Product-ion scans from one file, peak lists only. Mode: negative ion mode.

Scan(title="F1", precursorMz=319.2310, peaks=[(79.9537, 595), (80.9604, 31), (126.9014, 50), (282.9605, 31), (305.2096, 46), (319.2278, 999)])

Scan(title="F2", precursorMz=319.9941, peaks=[(78.9545, 999), (96.9643, 664), (128.0420, 52), (136.9603, 52), (158.9230, 155), (176.9340, 52), (196.0530, 52), (258.9236, 52), (276.0181, 52), (283.9504, 103), (283.9622, 52), (301.9634, 52)])

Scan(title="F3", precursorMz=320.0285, peaks=[(42.9934, 53), (59.0110, 158), (60.0121, 53), (78.9570, 211), (96.9670, 999), (111.0100, 53), (133.0108, 106), (136.9603, 53), (153.9849, 53), (161.8851, 53), (174.9391, 53), (179.9815, 53), (181.9803, 53), (283.9410, 53)])

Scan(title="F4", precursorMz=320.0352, peaks=[(61.9865, 202), (78.9531, 404), (136.9650, 999), (180.0339, 202)])

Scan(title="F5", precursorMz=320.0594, peaks=[(59.0099, 262), (61.9889, 349), (74.0189, 87), (103.0002, 999), (104.0322, 699), (160.0375, 87), (193.0219, 87), (193.0336, 262), (196.9932, 87), (283.9197, 87)])

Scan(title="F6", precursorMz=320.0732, peaks=[(61.9855, 999)])

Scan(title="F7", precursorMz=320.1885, peaks=[(61.9854, 105), (106.9761, 53), (110.9714, 53), (126.8919, 53), (136.8879, 53), (138.0229, 105), (220.1414, 158), (312.1681, 105), (320.1910, 999)])

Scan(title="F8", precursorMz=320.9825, peaks=[(57.9734, 53), (59.0120, 131), (61.9855, 999), (125.0339, 260), (154.9439, 104), (172.9554, 53), (176.9283, 79), (311.1651, 104)])

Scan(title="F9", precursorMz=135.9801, peaks=[(78.9558, 999)])

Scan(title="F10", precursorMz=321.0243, peaks=[(42.9970, 86), (59.0099, 714), (61.9844, 257), (78.9507, 86), (105.0190, 970), (108.0119, 86), (139.0154, 86), (141.0108, 86), (146.9771, 86), (150.0151, 86), (151.0238, 999), (185.9822, 86), (188.9790, 599), (259.0724, 171)])

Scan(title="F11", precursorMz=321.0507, peaks=[(42.9953, 50), (59.0100, 75), (61.9857, 999), (135.0300, 75), (284.9141, 50)])

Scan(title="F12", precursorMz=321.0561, peaks=[(59.0089, 404), (72.9953, 202), (99.9981, 202), (105.0134, 202), (141.0560, 202), (147.0215, 202), (190.0281, 202), (192.0545, 999), (236.0764, 202)])

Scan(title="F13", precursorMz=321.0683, peaks=[(57.0318, 75), (59.0099, 217), (61.9855, 526), (72.9892, 155), (96.9560, 205), (103.0529, 146), (147.0418, 723), (154.9439, 188), (160.0339, 92), (165.0511, 932), (173.0237, 213), (191.0485, 999), (230.0256, 288), (263.0738, 92)])

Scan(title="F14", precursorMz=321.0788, peaks=[(57.0308, 81), (59.0121, 225), (61.9845, 459), (72.9905, 120), (96.9560, 83), (103.0515, 161), (129.0187, 257), (147.0419, 733), (154.9440, 112), (165.0512, 562), (173.0257, 142), (191.0505, 696), (230.0172, 215), (321.0758, 999)])

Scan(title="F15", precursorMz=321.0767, peaks=[(59.0099, 177), (61.9855, 428), (72.9892, 126), (96.9560, 166), (103.0529, 119), (147.0418, 588), (154.9439, 153), (160.0339, 75), (165.0511, 758), (173.0237, 173), (191.0485, 812), (230.0256, 235), (263.0738, 75), (321.0757, 999)])

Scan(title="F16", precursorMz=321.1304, peaks=[(59.0110, 654), (78.9583, 132), (89.0189, 132), (100.0345, 132), (101.0220, 132), (105.0162, 132), (119.0302, 264), (190.0317, 132), (192.0523, 999)])

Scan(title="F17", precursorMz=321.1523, peaks=[(42.9961, 45), (59.0098, 90), (71.0094, 90), (79.9537, 90), (80.9617, 999), (81.9506, 328), (81.9582, 45), (96.9559, 611), (115.0354, 45), (134.9741, 90), (256.9586, 135), (261.2200, 90), (319.2278, 90), (321.1484, 591)])

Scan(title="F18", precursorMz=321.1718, peaks=[(42.9942, 188), (59.0087, 188), (79.9562, 559), (80.9617, 931), (96.9531, 371), (115.0700, 188), (225.1762, 188), (258.9142, 188), (277.1844, 999)])

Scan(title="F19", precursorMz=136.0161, peaks=[(50.0010, 60), (65.9974, 60), (79.9538, 60), (92.0222, 117), (93.0249, 117), (94.0358, 60), (108.0164, 60), (108.0441, 177), (109.9424, 999), (121.0208, 60), (134.0241, 117)])

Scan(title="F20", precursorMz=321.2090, peaks=[(61.9854, 51), (79.9548, 100), (80.9641, 150), (96.9558, 974), (119.0484, 100), (121.0251, 100), (126.9028, 51), (135.0376, 51), (241.0816, 150), (265.1413, 201), (307.1880, 51), (321.2084, 999)])

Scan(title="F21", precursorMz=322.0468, peaks=[(59.0141, 73), (61.9866, 73), (79.9524, 110), (80.9629, 551), (81.9544, 73), (96.9572, 146), (126.8982, 73), (199.0146, 73), (276.0482, 146), (277.0468, 146), (278.1829, 110), (292.0478, 426), (305.0405, 588), (322.0441, 999)])

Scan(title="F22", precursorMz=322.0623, peaks=[(41.9947, 550), (58.0237, 139), (61.9834, 139), (66.0282, 139), (108.0427, 418), (109.0337, 689), (110.0322, 418), (110.0572, 139), (151.0499, 550), (152.0448, 550), (241.0845, 899), (284.0808, 999), (284.0974, 279), (285.9283, 418)])

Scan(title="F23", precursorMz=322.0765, peaks=[(147.0249, 506), (193.0512, 506), (226.0934, 999), (260.0515, 506), (304.0762, 999)])

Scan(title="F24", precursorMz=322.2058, peaks=[(45.9904, 170), (59.0099, 669), (60.0143, 339), (61.9866, 509), (79.9525, 170), (80.9618, 839), (96.9559, 339), (255.2366, 509), (276.0576, 339), (277.0422, 339), (292.0431, 339), (292.0575, 339), (305.0406, 839), (322.2054, 999)])

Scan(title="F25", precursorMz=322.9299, peaks=[(59.0120, 129), (78.9545, 999), (96.9683, 102), (119.0179, 52), (138.9807, 52), (148.9602, 316), (154.9683, 52), (166.9763, 52), (216.8958, 52), (234.9113, 179), (286.9133, 78)])

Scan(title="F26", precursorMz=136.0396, peaks=[(107.0346, 80), (108.0428, 183), (109.9381, 999)])

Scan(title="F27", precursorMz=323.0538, peaks=[(41.9947, 147), (59.0131, 884), (61.9889, 147), (78.9558, 999), (80.9605, 590), (96.9657, 295), (98.9695, 147), (114.9980, 147), (125.0340, 442), (126.0306, 147), (127.0344, 147), (196.0001, 295), (197.0090, 295), (304.9453, 295)])

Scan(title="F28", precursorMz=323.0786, peaks=[(59.0119, 597), (87.0402, 121), (96.9557, 238), (110.9712, 238), (134.0220, 597), (143.0672, 121), (188.0424, 999), (227.1931, 238), (305.0547, 238), (323.0816, 121)])

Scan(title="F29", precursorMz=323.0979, peaks=[(89.0216, 999)])

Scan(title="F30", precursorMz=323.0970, peaks=[(59.0122, 999), (61.9868, 138), (114.9967, 138), (132.0275, 684), (137.0690, 138), (141.0146, 684), (154.0079, 277), (158.9517, 138), (181.0640, 138), (185.0426, 138), (205.0757, 138), (222.9887, 138), (240.9672, 138), (245.0703, 138)])
